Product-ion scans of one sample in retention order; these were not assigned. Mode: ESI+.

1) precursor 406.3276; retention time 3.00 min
W (below 15%) at m/z 84.0821 152.9997 166.0808 187.1503 195.0585 196.0410 212.0345 212.1413 212.1639 223.0681 232.9825 242.0295 260.9947 281.1740 283.2843 323.1675 346.0125 365.3124 371.2503 388.0495 388.3295 389.2489 389.2663.
M (15-50%) at m/z 116.9686 195.0357 283.2617 389.3313.
S (above 50% of base peak) at m/z 406.3298.

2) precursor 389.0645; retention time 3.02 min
W (below 15%) at m/z 134.9788 152.9889 389.0665.
M (15-50%) at m/z 116.9688 371.0545.
S (above 50% of base peak) at m/z 195.0365.

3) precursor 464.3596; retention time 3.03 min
W (below 15%) at m/z 195.0338.
M (15-50%) at m/z 59.0625 240.2311 386.3465 411.3243 429.3210 429.3480 447.1137.
S (above 50% of base peak) at m/z 411.3028 446.3683.

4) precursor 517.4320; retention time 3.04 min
W (below 15%) at m/z 321.0230 455.3539.
M (15-50%) at m/z 59.0644 232.9803 236.1665 323.2269 433.1591.
S (above 50% of base peak) at m/z 193.0474 347.2966 473.3622.

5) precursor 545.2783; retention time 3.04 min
W (below 15%) at m/z 183.0429.
M (15-50%) at m/z 229.0022 379.1056 485.3593 545.2791.
S (above 50% of base peak) at m/z 435.1673.

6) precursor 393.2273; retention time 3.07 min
W (below 15%) at m/z 57.0751 71.0861 196.0389 209.1288 232.9821 302.1916.
M (15-50%) at m/z 195.0398 376.2577 393.2259.
S (above 50% of base peak) at m/z 149.0242.

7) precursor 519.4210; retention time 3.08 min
W (below 15%) at m/z 165.0919 195.0379 353.1810 361.2699 459.3466 501.3187.
M (15-50%) at m/z 59.0619 153.0923 164.0659 377.3415 443.3768 459.2949 459.3245 459.3723 460.3691 461.2881 477.3271 502.4263.
S (above 50% of base peak) at m/z 461.3807.

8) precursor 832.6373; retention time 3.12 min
W (below 15%) at m/z 184.0725 196.0366 265.1802 341.3128 427.0144 488.2367 488.2893 521.3410 522.3496 638.3990 660.4740 680.2634 742.4805 772.2788 772.5252 788.5239 796.4760 796.5517 797.5293 814.5047 814.6160 815.5400 815.5745 815.6085.
M (15-50%) at m/z 195.0364 772.4941 814.5590.
S (above 50% of base peak) at m/z 832.6307.

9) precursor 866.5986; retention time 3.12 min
W (below 15%) at m/z 275.2012 277.2169 293.2117 293.2342 367.2484 381.2234 383.2378 421.2474 505.3506 519.3239 521.3434 643.4608 643.4969 659.4508 691.4390 797.5553 806.5738 813.5501 815.5552 828.4850 830.4384 830.5001 830.5643 831.5769 848.5474 848.5662 848.6071.
S (above 50% of base peak) at m/z 866.5940.

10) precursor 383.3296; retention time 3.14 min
W (below 15%) at m/z 309.2198 323.1875 324.2299 341.2347.
M (15-50%) at m/z 383.3308.
S (above 50% of base peak) at m/z 323.2273.

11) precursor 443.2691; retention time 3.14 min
W (below 15%) at m/z 112.9940 217.0143 327.2223 365.2298 425.2409.
M (15-50%) at m/z 323.2228 383.2435.
S (above 50% of base peak) at m/z 309.2109 443.2674.

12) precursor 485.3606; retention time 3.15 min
W (below 15%) at m/z 140.0653 195.0316 203.0736 309.2144 310.2136 323.2275 324.2278 341.2361 365.2581 375.2452 383.2514 384.2473 391.3464 424.3193 444.2736 467.2559 467.3419 483.8201.
S (above 50% of base peak) at m/z 485.3597.

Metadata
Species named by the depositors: Homo sapiens/Rattus norvegicus
Run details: method: QTOF positive mode
Dataset: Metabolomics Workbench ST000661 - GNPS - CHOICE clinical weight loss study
